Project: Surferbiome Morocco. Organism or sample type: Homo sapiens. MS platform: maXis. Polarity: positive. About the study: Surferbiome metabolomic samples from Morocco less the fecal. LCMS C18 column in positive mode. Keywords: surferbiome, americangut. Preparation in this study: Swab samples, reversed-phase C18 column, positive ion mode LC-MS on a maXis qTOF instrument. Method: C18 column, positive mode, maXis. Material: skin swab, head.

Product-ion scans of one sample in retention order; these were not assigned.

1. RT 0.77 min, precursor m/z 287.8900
m/z | relative abundance
284.891 | 33
283.890 | 30
282.885 | 100
282.816 | 31
279.068 | 27
267.056 | 27
266.952 | 27
266.914 | 49
266.877 | 31
264.951 | 26
257.016 | 28
254.895 | 36
248.906 | 41
242.020 | 30
241.989 | 30
238.889 | 29
230.889 | 46
226.894 | 57
222.899 | 31
222.864 | 28
218.867 | 84
208.883 | 56
207.894 | 28
186.089 | 25
172.867 | 40
154.938 | 29
153.054 | 29
140.987 | 25

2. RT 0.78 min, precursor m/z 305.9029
m/z | relative abundance
298.885 | 75
282.883 | 66
282.088 | 91
281.057 | 68
267.052 | 63
266.082 | 68
262.978 | 67
254.888 | 78
246.919 | 62
240.162 | 70
239.008 | 70
236.003 | 72
230.037 | 86
212.981 | 70
211.007 | 85
207.029 | 67
204.096 | 67
194.971 | 100
188.066 | 76
187.148 | 61
184.101 | 63
175.072 | 67
169.022 | 61
153.061 | 62
151.075 | 70
133.103 | 80
129.068 | 65
97.065 | 91

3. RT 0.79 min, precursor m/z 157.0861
m/z | relative abundance
157.085 | 100
154.056 | 9
153.950 | 5
146.983 | 5
141.090 | 6
141.059 | 8
139.081 | 14
139.056 | 5
138.020 | 5
137.024 | 6
130.014 | 4
128.959 | 8
125.008 | 5
116.978 | 4
113.968 | 6
113.065 | 9
112.082 | 6
111.082 | 12
110.073 | 7
106.994 | 6
105.033 | 2
102.979 | 4
98.072 | 6
97.068 | 5
95.085 | 7
93.072 | 9

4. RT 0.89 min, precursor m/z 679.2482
m/z | relative abundance
635.325 | 4
548.166 | 4
543.206 | 4
481.163 | 3
439.090 | 4
430.048 | 5
425.038 | 4
419.116 | 4
404.981 | 4
366.138 | 13
365.183 | 4
365.137 | 100
363.060 | 4
351.078 | 4
347.170 | 4
338.109 | 11
337.194 | 5
337.106 | 45
302.369 | 3
248.919 | 4
229.118 | 4
228.030 | 3
205.103 | 4
197.080 | 4
186.075 | 5
181.081 | 4
167.068 | 4
164.076 | 4

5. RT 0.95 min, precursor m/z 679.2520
m/z | relative abundance
515.294 | 3
509.072 | 3
501.157 | 7
501.052 | 3
488.134 | 4
411.068 | 4
385.233 | 3
369.035 | 3
367.145 | 3
366.141 | 37
365.197 | 3
365.137 | 100
359.083 | 3
356.867 | 3
343.155 | 4
339.886 | 3
338.109 | 18
337.105 | 51
303.137 | 3
297.138 | 3
281.060 | 4
270.919 | 3
260.113 | 3
188.071 | 3
171.135 | 3
164.078 | 6
163.084 | 4
159.100 | 4

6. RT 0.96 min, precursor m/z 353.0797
m/z | relative abundance
351.209 | 90
335.120 | 53
334.305 | 67
334.200 | 53
333.165 | 61
309.221 | 49
303.989 | 76
283.023 | 63
273.060 | 90
267.127 | 66
261.221 | 49
249.116 | 100
241.140 | 56
230.103 | 91
219.055 | 48
205.100 | 57
199.095 | 49
197.052 | 62
184.971 | 47
183.102 | 54
181.087 | 84
180.061 | 84
177.113 | 56
159.110 | 58
143.105 | 86
114.088 | 66
112.093 | 84
94.072 | 67

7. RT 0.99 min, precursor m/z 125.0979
m/z | relative abundance
125.099 | 100
108.016 | 68
107.083 | 57
106.992 | 50
83.071 | 51

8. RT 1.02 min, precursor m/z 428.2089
m/z | relative abundance
409.321 | 8
396.077 | 6
340.223 | 8
331.288 | 7
320.081 | 8
318.291 | 7
301.040 | 7
293.016 | 7
274.112 | 9
268.161 | 7
263.078 | 10
257.147 | 6
233.858 | 10
231.103 | 6
225.113 | 23
223.131 | 7
212.094 | 7
209.079 | 6
207.109 | 7
205.231 | 7
205.097 | 7
199.075 | 7
167.056 | 7
150.060 | 8
149.065 | 7
115.099 | 16
114.093 | 100
88.114 | 7

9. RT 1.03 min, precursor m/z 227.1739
m/z | relative abundance
219.075 | 11
213.004 | 16
212.102 | 18
211.159 | 11
211.100 | 19
209.174 | 11
208.089 | 11
206.106 | 12
204.020 | 11
195.126 | 11
173.127 | 11
167.070 | 11
153.097 | 12
153.058 | 18
150.065 | 13
149.062 | 100
139.962 | 11
133.103 | 15
123.084 | 12
118.085 | 11
116.072 | 11
115.093 | 12
114.093 | 56
105.937 | 10
105.037 | 13
103.072 | 11
99.045 | 12
97.063 | 13

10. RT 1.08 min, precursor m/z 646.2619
m/z | relative abundance
627.163 | 8
478.445 | 8
446.234 | 7
445.239 | 9
417.177 | 10
399.034 | 7
378.133 | 7
353.899 | 7
338.105 | 7
337.107 | 40
334.156 | 7
333.169 | 7
332.152 | 21
331.024 | 9
316.126 | 15
315.195 | 7
315.171 | 8
315.126 | 47
252.984 | 9
238.999 | 10
209.125 | 10
183.102 | 10
151.045 | 7
150.067 | 18
149.061 | 100
145.059 | 7
106.038 | 10
105.035 | 7

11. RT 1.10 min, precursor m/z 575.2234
m/z | relative abundance
533.956 | 21
530.086 | 24
435.071 | 23
434.077 | 19
427.114 | 22
413.082 | 20
403.142 | 18
402.464 | 20
366.141 | 36
365.137 | 100
339.131 | 18
337.108 | 56
311.104 | 20
298.932 | 17
296.860 | 27
263.136 | 30
261.138 | 36
261.113 | 20
261.002 | 20
260.200 | 18
245.075 | 20
243.060 | 18
240.002 | 21
233.101 | 30
233.078 | 18
230.200 | 18
220.000 | 22
209.030 | 23

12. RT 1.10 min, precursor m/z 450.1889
m/z | relative abundance
447.293 | 11
338.107 | 37
337.105 | 100
334.098 | 14
334.018 | 13
307.078 | 12
303.085 | 12
291.120 | 17
291.085 | 13
289.139 | 12
285.087 | 14
276.278 | 14
250.924 | 13
249.116 | 11
247.015 | 14
239.116 | 18
239.082 | 11
227.157 | 11
211.067 | 14
207.106 | 15
205.105 | 11
188.074 | 14
167.053 | 16
143.110 | 14
136.076 | 11
133.055 | 14
132.105 | 14
118.089 | 12

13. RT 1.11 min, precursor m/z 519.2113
m/z | relative abundance
517.122 | 16
395.128 | 17
365.146 | 16
365.055 | 14
359.177 | 15
341.144 | 15
338.114 | 29
337.105 | 34
336.253 | 14
318.919 | 18
281.140 | 17
281.040 | 16
280.154 | 16
243.066 | 18
241.072 | 15
239.091 | 15
228.201 | 17
206.143 | 14
206.095 | 15
205.122 | 18
205.099 | 100
188.100 | 17
188.072 | 45
187.102 | 16
166.068 | 15
149.068 | 15
144.079 | 14
139.041 | 21

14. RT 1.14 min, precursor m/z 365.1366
m/z | relative abundance
365.136 | 100
363.264 | 9
349.139 | 7
348.156 | 8
347.322 | 10
347.103 | 8
281.060 | 7
255.142 | 8
253.908 | 10
253.107 | 8
252.191 | 7
241.096 | 8
234.116 | 7
233.074 | 7
223.053 | 9
207.063 | 8
205.097 | 7
195.071 | 11
188.072 | 15
185.084 | 7
183.102 | 7
170.070 | 7
167.069 | 13
165.087 | 8
160.999 | 10
153.055 | 6
146.074 | 9
144.077 | 8

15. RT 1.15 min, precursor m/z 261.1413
m/z | relative abundance
245.100 | 78
243.169 | 59
242.193 | 52
240.134 | 53
234.067 | 56
227.127 | 54
225.092 | 52
225.020 | 53
221.060 | 52
216.058 | 58
214.151 | 53
209.159 | 63
207.143 | 61
199.126 | 57
199.089 | 59
195.101 | 100
195.045 | 57
183.110 | 48
182.022 | 74
181.031 | 49
175.110 | 55
160.084 | 58
139.079 | 72
132.107 | 56
126.099 | 63
124.085 | 67
121.103 | 66
102.095 | 62

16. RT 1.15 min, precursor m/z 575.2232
m/z | relative abundance
552.643 | 11
522.093 | 11
498.496 | 10
477.567 | 10
399.069 | 11
367.143 | 10
365.138 | 100
354.187 | 10
347.111 | 10
337.104 | 44
311.097 | 12
278.938 | 11
265.152 | 11
262.119 | 10
261.140 | 12
261.109 | 16
257.082 | 11
254.120 | 9
245.234 | 17
234.079 | 9
226.119 | 11
223.101 | 10
211.070 | 10
209.054 | 12
208.146 | 9
202.003 | 9
185.087 | 10
167.040 | 10

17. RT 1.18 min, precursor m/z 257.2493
m/z | relative abundance
257.251 | 54
248.245 | 39
248.085 | 43
244.013 | 51
241.107 | 69
240.131 | 47
239.149 | 65
233.030 | 48
227.086 | 38
220.215 | 40
197.016 | 43
195.126 | 36
188.961 | 42
182.124 | 39
173.187 | 44
164.104 | 37
163.078 | 100
143.098 | 36
136.059 | 38
133.090 | 56
114.097 | 75
111.081 | 40
107.068 | 40
103.080 | 49
101.076 | 53
93.069 | 41
89.062 | 36
84.082 | 46

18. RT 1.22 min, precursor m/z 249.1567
m/z | relative abundance
237.174 | 30
233.107 | 17
233.077 | 21
232.137 | 22
232.071 | 19
231.130 | 23
213.149 | 28
213.114 | 29
207.974 | 13
205.106 | 30
202.999 | 17
193.124 | 13
189.054 | 23
186.846 | 30
180.091 | 25
171.067 | 27
166.152 | 11
154.086 | 37
149.061 | 31
139.074 | 31
137.077 | 20
136.073 | 100
131.083 | 15
125.970 | 10
114.094 | 26
107.084 | 25
97.104 | 29
90.063 | 28

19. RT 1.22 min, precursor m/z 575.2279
m/z | relative abundance
520.102 | 21
424.071 | 24
417.120 | 21
410.053 | 22
404.145 | 24
383.125 | 30
367.147 | 29
365.135 | 100
339.989 | 27
338.111 | 41
337.104 | 90
331.227 | 21
273.924 | 29
263.129 | 25
262.198 | 20
261.111 | 57
260.112 | 27
259.927 | 29
243.051 | 25
233.077 | 79
227.221 | 21
225.184 | 21
222.988 | 27
163.081 | 31
142.855 | 23
114.095 | 22
105.037 | 25
97.126 | 27

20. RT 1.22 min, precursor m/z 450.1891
m/z | relative abundance
405.085 | 12
365.131 | 9
348.120 | 10
341.229 | 10
340.216 | 9
340.104 | 9
338.110 | 35
337.172 | 8
337.106 | 100
330.124 | 8
317.171 | 9
315.174 | 8
307.026 | 9
275.011 | 9
254.035 | 10
251.122 | 8
241.093 | 8
234.037 | 8
231.106 | 9
229.169 | 12
205.103 | 8
202.192 | 9
193.901 | 11
186.827 | 9
160.135 | 10
155.010 | 8
138.126 | 8
132.102 | 10

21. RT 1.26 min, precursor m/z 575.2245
m/z | relative abundance
546.055 | 19
541.184 | 24
539.170 | 23
502.152 | 27
459.829 | 24
434.084 | 25
413.143 | 26
411.145 | 22
367.148 | 24
366.147 | 59
365.227 | 30
365.185 | 31
365.136 | 89
353.115 | 24
347.222 | 29
343.152 | 25
338.103 | 56
337.103 | 100
325.080 | 26
261.114 | 52
261.068 | 24
258.165 | 30
243.163 | 30
243.107 | 30
233.079 | 28
227.163 | 37
213.047 | 23
164.101 | 20

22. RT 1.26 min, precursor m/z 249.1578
m/z | relative abundance
249.156 | 33
242.160 | 14
241.112 | 31
233.117 | 37
221.045 | 45
215.139 | 20
207.132 | 39
206.086 | 22
197.128 | 25
196.071 | 42
191.181 | 29
190.160 | 50
187.102 | 18
187.067 | 38
181.007 | 4
171.078 | 27
141.027 | 31
137.078 | 34
136.075 | 100
136.050 | 8
123.013 | 28
114.095 | 30
105.035 | 33
95.091 | 41

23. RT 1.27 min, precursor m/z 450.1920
m/z | relative abundance
415.101 | 6
411.036 | 7
387.245 | 8
349.192 | 7
339.110 | 7
338.105 | 13
337.106 | 100
331.220 | 8
317.126 | 6
308.079 | 9
280.138 | 9
267.117 | 9
260.977 | 11
249.048 | 8
233.083 | 6
220.963 | 7
197.027 | 9
186.070 | 6
181.093 | 7
179.001 | 8
175.089 | 6
174.149 | 9
149.095 | 7
139.037 | 6
138.121 | 7
137.063 | 8
136.078 | 8
132.119 | 9

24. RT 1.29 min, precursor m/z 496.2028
m/z | relative abundance
459.155 | 7
457.156 | 8
338.108 | 24
337.108 | 100
318.138 | 9
317.131 | 9
314.050 | 8
307.120 | 8
299.123 | 10
297.110 | 8
283.208 | 8
282.111 | 9
279.260 | 8
279.025 | 8
259.101 | 8
259.077 | 10
255.126 | 7
251.088 | 9
233.086 | 13
227.093 | 12
191.021 | 9
186.062 | 9
185.083 | 28
179.023 | 8
153.054 | 11
136.076 | 9
97.028 | 8
85.051 | 9

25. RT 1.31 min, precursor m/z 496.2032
m/z | relative abundance
378.145 | 10
365.147 | 10
359.139 | 10
351.014 | 11
347.137 | 15
338.109 | 23
337.107 | 100
336.938 | 10
317.132 | 9
311.124 | 12
299.111 | 11
283.114 | 10
281.099 | 9
267.130 | 9
267.052 | 13
237.180 | 9
236.064 | 9
227.095 | 10
209.085 | 19
199.131 | 8
194.056 | 8
186.086 | 23
185.082 | 35
163.076 | 9
160.976 | 9
153.051 | 9
150.082 | 10
149.063 | 8

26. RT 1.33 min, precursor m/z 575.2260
m/z | relative abundance
541.172 | 19
535.193 | 22
532.024 | 18
456.250 | 18
427.114 | 17
416.065 | 19
415.149 | 22
400.170 | 19
389.098 | 18
385.167 | 25
365.200 | 17
365.140 | 100
352.222 | 18
338.123 | 18
337.104 | 82
317.093 | 19
315.019 | 20
314.271 | 20
273.904 | 18
265.126 | 18
261.983 | 21
261.110 | 30
258.158 | 18
241.149 | 17
233.080 | 23
187.012 | 26
185.073 | 30
166.078 | 22

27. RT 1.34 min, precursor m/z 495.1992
m/z | relative abundance
339.106 | 14
338.109 | 32
337.176 | 18
337.106 | 100
317.144 | 14
313.022 | 12
282.960 | 14
281.174 | 12
274.069 | 12
269.135 | 14
265.093 | 11
251.096 | 12
227.091 | 26
227.071 | 12
221.092 | 12
209.081 | 12
203.075 | 12
197.089 | 15
186.083 | 14
185.083 | 89
184.069 | 16
178.058 | 15
167.068 | 14
137.063 | 15
134.105 | 12
123.868 | 13
107.082 | 12
78.068 | 11

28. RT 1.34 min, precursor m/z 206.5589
m/z | relative abundance
197.010 | 24
196.066 | 29
195.790 | 21
195.051 | 40
191.087 | 6
188.120 | 22
188.073 | 100
187.096 | 25
183.977 | 21
179.124 | 18
177.094 | 8
162.057 | 34
159.103 | 19
153.095 | 27
151.077 | 28
145.083 | 33
137.098 | 27
132.080 | 24
125.084 | 30
123.084 | 66
121.068 | 29
118.918 | 22
113.078 | 25
107.084 | 30
105.125 | 13
105.037 | 28
93.069 | 28
75.994 | 29

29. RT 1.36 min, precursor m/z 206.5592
m/z | relative abundance
204.051 | 61
197.050 | 58
197.022 | 14
195.052 | 65
189.119 | 35
188.074 | 100
187.099 | 67
179.004 | 38
169.128 | 43
169.080 | 41
164.999 | 54
163.074 | 50
161.006 | 62
160.990 | 46
152.083 | 49
150.128 | 37
148.109 | 50
146.059 | 46
145.016 | 43
141.088 | 49
140.963 | 41
123.954 | 11
123.077 | 46
105.033 | 69
77.041 | 51

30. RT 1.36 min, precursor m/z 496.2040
m/z | relative abundance
469.052 | 8
454.105 | 9
444.070 | 8
348.139 | 9
347.138 | 8
346.926 | 7
339.791 | 8
338.110 | 47
337.108 | 100
336.252 | 7
322.154 | 9
309.088 | 8
303.033 | 9
299.116 | 9
247.059 | 8
236.097 | 8
209.088 | 15
194.058 | 11
187.090 | 8
186.085 | 15
186.062 | 7
185.082 | 26
169.045 | 8
167.073 | 9
166.096 | 8
155.109 | 10
147.089 | 9
115.039 | 10

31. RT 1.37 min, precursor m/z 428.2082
m/z | relative abundance
426.387 | 17
372.664 | 27
365.971 | 15
365.147 | 14
334.095 | 16
333.111 | 22
323.122 | 15
315.287 | 20
305.092 | 16
265.139 | 17
259.239 | 17
257.239 | 16
237.107 | 16
230.155 | 16
225.107 | 16
221.075 | 18
218.141 | 22
217.088 | 16
193.790 | 15
188.169 | 22
184.854 | 17
183.067 | 16
150.070 | 22
149.060 | 34
118.096 | 17
115.101 | 16
114.094 | 100
101.060 | 17

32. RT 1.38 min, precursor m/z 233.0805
m/z | relative abundance
233.080 | 100
218.076 | 9
217.161 | 4
217.106 | 11
213.073 | 3
210.072 | 9
209.070 | 11
199.128 | 7
199.100 | 7
198.109 | 10
192.067 | 1
190.964 | 8
183.067 | 8
179.110 | 6
165.999 | 8
160.996 | 7
144.994 | 11
141.053 | 11
135.080 | 18
121.035 | 9
116.044 | 9
105.035 | 12
96.094 | 12
95.089 | 10

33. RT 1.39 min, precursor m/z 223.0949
m/z | relative abundance
223.094 | 100
211.056 | 23
209.079 | 39
207.138 | 17
206.083 | 30
205.046 | 20
204.073 | 36
195.157 | 22
190.961 | 32
188.117 | 23
183.961 | 29
183.040 | 27
182.991 | 24
181.020 | 22
164.104 | 20
163.145 | 31
151.075 | 14
150.099 | 23
142.931 | 34
111.047 | 32

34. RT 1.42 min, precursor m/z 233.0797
m/z | relative abundance
233.080 | 100
231.293 | 2
215.089 | 5
214.137 | 6
213.018 | 9
209.059 | 10
199.095 | 24
199.053 | 7
199.022 | 3
197.122 | 7
197.078 | 8
190.089 | 9
175.124 | 10
174.094 | 6
159.105 | 1
157.091 | 6
155.109 | 7
155.074 | 9
153.090 | 6
151.075 | 4
145.009 | 11
136.118 | 6
123.080 | 8
114.112 | 2
114.094 | 7
112.080 | 8

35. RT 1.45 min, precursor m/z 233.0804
m/z | relative abundance
233.079 | 100
215.133 | 9
215.092 | 9
214.105 | 5
214.073 | 4
213.074 | 8
211.056 | 11
199.095 | 8
197.020 | 9
193.077 | 2
183.070 | 14
181.053 | 10
179.113 | 9
175.137 | 6
171.054 | 8
162.990 | 8
155.114 | 8
142.136 | 6
133.105 | 7
123.013 | 7
119.090 | 10
113.061 | 11
107.056 | 12
105.042 | 10
98.094 | 10

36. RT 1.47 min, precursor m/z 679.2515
m/z | relative abundance
527.595 | 5
513.175 | 4
501.177 | 4
466.095 | 4
369.127 | 4
368.673 | 6
366.141 | 22
365.190 | 7
365.138 | 100
338.117 | 13
337.107 | 75
336.931 | 4
333.158 | 5
332.096 | 5
316.139 | 4
315.136 | 4
293.037 | 4
276.084 | 6
275.005 | 4
265.144 | 5
247.084 | 5
243.098 | 10
241.035 | 4
228.830 | 5
225.107 | 4
163.074 | 6
133.119 | 4
76.107 | 5

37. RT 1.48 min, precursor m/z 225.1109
m/z | relative abundance
225.113 | 100
214.061 | 41
213.980 | 43
209.168 | 41
208.096 | 54
207.136 | 32
207.100 | 44
200.964 | 37
193.082 | 43
193.060 | 38
191.109 | 33
184.982 | 39
183.099 | 33
183.027 | 34
179.148 | 32
167.063 | 35
165.101 | 31
149.063 | 32
141.959 | 39
141.058 | 32
135.122 | 58
129.095 | 49
125.061 | 34
113.076 | 39
109.106 | 34
105.034 | 42
103.076 | 43
97.091 | 39

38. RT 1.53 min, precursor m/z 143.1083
m/z | relative abundance
143.108 | 100
140.982 | 41
131.011 | 34
126.135 | 31
125.988 | 42
125.126 | 46
125.095 | 82
123.972 | 32
116.070 | 53
116.018 | 44
115.072 | 33
110.978 | 38
107.093 | 28
101.066 | 36
98.112 | 50
98.059 | 47
97.065 | 46
96.088 | 44
84.958 | 54
84.082 | 51

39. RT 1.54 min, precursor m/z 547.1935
m/z | relative abundance
512.279 | 3
510.185 | 4
498.493 | 4
417.230 | 5
390.471 | 4
389.047 | 4
374.128 | 3
361.966 | 3
339.107 | 4
338.109 | 28
337.965 | 4
337.160 | 3
337.106 | 100
320.231 | 4
302.815 | 4
275.077 | 4
271.034 | 3
235.094 | 4
233.081 | 15
229.100 | 4
227.092 | 3
223.241 | 5
213.079 | 4
203.795 | 4
185.092 | 6
170.062 | 4
149.068 | 3
117.856 | 3

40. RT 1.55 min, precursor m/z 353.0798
m/z | relative abundance
353.081 | 100
351.192 | 26
344.106 | 30
334.182 | 37
319.235 | 25
309.231 | 24
297.021 | 36
291.120 | 31
269.096 | 42
269.073 | 32
259.021 | 36
257.073 | 31
256.057 | 34
242.085 | 35
238.026 | 26
225.038 | 26
223.092 | 44
213.046 | 35
209.079 | 23
204.972 | 28
195.065 | 34
183.104 | 27
181.122 | 24
181.082 | 56
181.055 | 26
114.093 | 31
104.107 | 30
98.067 | 41

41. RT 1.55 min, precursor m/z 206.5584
m/z | relative abundance
199.940 | 6
195.049 | 65
194.787 | 75
190.122 | 44
189.029 | 38
188.096 | 56
188.073 | 31
187.097 | 92
184.098 | 51
178.999 | 44
155.104 | 21
153.087 | 63
149.100 | 73
146.064 | 53
139.063 | 67
137.986 | 41
137.054 | 61
123.082 | 35
116.155 | 62
112.977 | 65
105.074 | 61
105.035 | 100
86.974 | 71

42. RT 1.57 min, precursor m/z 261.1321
m/z | relative abundance
261.135 | 100
247.103 | 17
247.050 | 17
242.073 | 23
227.165 | 14
227.098 | 20
225.155 | 14
207.145 | 17
204.056 | 18
201.136 | 22
198.963 | 14
197.050 | 19
192.950 | 15
190.130 | 17
179.824 | 19
176.051 | 16
165.101 | 19
148.125 | 17
144.113 | 18
139.112 | 22
139.081 | 16
127.072 | 13
120.096 | 13
107.086 | 15
98.100 | 22
97.063 | 16
87.044 | 15
75.994 | 17

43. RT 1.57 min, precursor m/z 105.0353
m/z | relative abundance
105.035 | 100
97.012 | 35

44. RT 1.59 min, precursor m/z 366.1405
m/z | relative abundance
366.138 | 100
364.197 | 36
362.061 | 22
347.311 | 33
341.177 | 22
339.095 | 24
333.237 | 23
319.086 | 22
310.109 | 27
307.915 | 25
279.058 | 23
275.077 | 26
267.049 | 27
254.044 | 21
251.100 | 33
243.099 | 35
207.057 | 23
199.095 | 21
197.102 | 22
194.161 | 22
185.083 | 69
182.089 | 29
179.046 | 33
170.052 | 26
163.064 | 34
151.099 | 30
137.061 | 26
103.038 | 27

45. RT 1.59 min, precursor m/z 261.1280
m/z | relative abundance
261.129 | 100
244.093 | 14
242.175 | 13
237.057 | 12
229.133 | 14
225.146 | 12
225.110 | 14
223.048 | 13
219.974 | 14
207.137 | 17
195.054 | 20
189.043 | 12
188.074 | 13
184.104 | 12
183.131 | 12
183.099 | 15
175.092 | 14
169.151 | 13
150.101 | 14
143.112 | 18
132.100 | 14
123.084 | 15
110.069 | 12
109.089 | 12
109.068 | 14
105.036 | 22
84.045 | 15
81.070 | 18

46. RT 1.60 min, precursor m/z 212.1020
m/z | relative abundance
212.105 | 13
195.109 | 7
189.015 | 8
181.020 | 8
179.001 | 4
177.097 | 5
177.052 | 6
175.110 | 6
170.960 | 7
170.073 | 6
169.122 | 5
163.084 | 5
155.999 | 8
155.106 | 5
152.117 | 6
152.044 | 6
151.155 | 5
151.057 | 5
150.150 | 4
150.099 | 5
150.064 | 25
149.062 | 100
147.080 | 5
143.993 | 4
125.986 | 6
106.041 | 6
105.036 | 32
99.039 | 5

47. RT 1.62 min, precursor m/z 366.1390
m/z | relative abundance
366.142 | 100
349.418 | 17
327.014 | 24
315.121 | 25
311.013 | 16
306.270 | 26
297.162 | 31
292.078 | 21
267.055 | 28
265.110 | 21
261.079 | 38
259.114 | 21
257.312 | 10
255.129 | 21
243.169 | 28
234.061 | 31
219.131 | 37
215.019 | 32
196.060 | 24
193.052 | 27
188.014 | 41
185.076 | 21
183.053 | 35
157.088 | 27
130.161 | 18
120.083 | 21
114.091 | 29
93.005 | 27

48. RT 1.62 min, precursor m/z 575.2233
m/z | relative abundance
436.084 | 14
435.159 | 16
435.084 | 12
419.108 | 15
417.083 | 15
385.042 | 14
384.092 | 12
379.918 | 17
366.139 | 22
365.138 | 94
343.097 | 13
338.111 | 13
337.107 | 100
295.201 | 13
283.114 | 16
283.033 | 15
265.103 | 14
261.108 | 17
260.100 | 12
256.933 | 17
241.035 | 13
235.057 | 18
223.027 | 14
211.099 | 13
199.092 | 16
168.064 | 14
165.080 | 13
165.017 | 15

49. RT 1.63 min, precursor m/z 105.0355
m/z | relative abundance
105.035 | 100
94.084 | 16
92.019 | 23
84.963 | 17

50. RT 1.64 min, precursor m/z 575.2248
m/z | relative abundance
389.094 | 12
366.139 | 22
365.138 | 100
362.186 | 12
341.060 | 14
339.132 | 18
338.107 | 23
337.109 | 47
283.027 | 11
262.156 | 14
262.124 | 23
261.114 | 11
260.181 | 15
243.067 | 11
237.055 | 10
233.211 | 12
233.078 | 21
225.116 | 14
225.074 | 11
214.114 | 12
208.884 | 18
207.049 | 12
168.064 | 11
163.036 | 16
162.045 | 14
155.079 | 11
149.069 | 11
132.103 | 10

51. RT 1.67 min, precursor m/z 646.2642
m/z | relative abundance
613.036 | 8
445.122 | 5
440.037 | 5
407.168 | 6
398.074 | 5
365.144 | 5
360.165 | 5
358.096 | 6
347.052 | 6
337.109 | 11
335.073 | 7
333.158 | 8
332.222 | 6
332.154 | 21
317.143 | 5
315.124 | 41
314.266 | 6
297.196 | 6
297.103 | 5
296.018 | 7
276.986 | 7
259.124 | 5
231.139 | 6
150.064 | 20
149.062 | 100
148.959 | 6
143.076 | 7
105.033 | 7
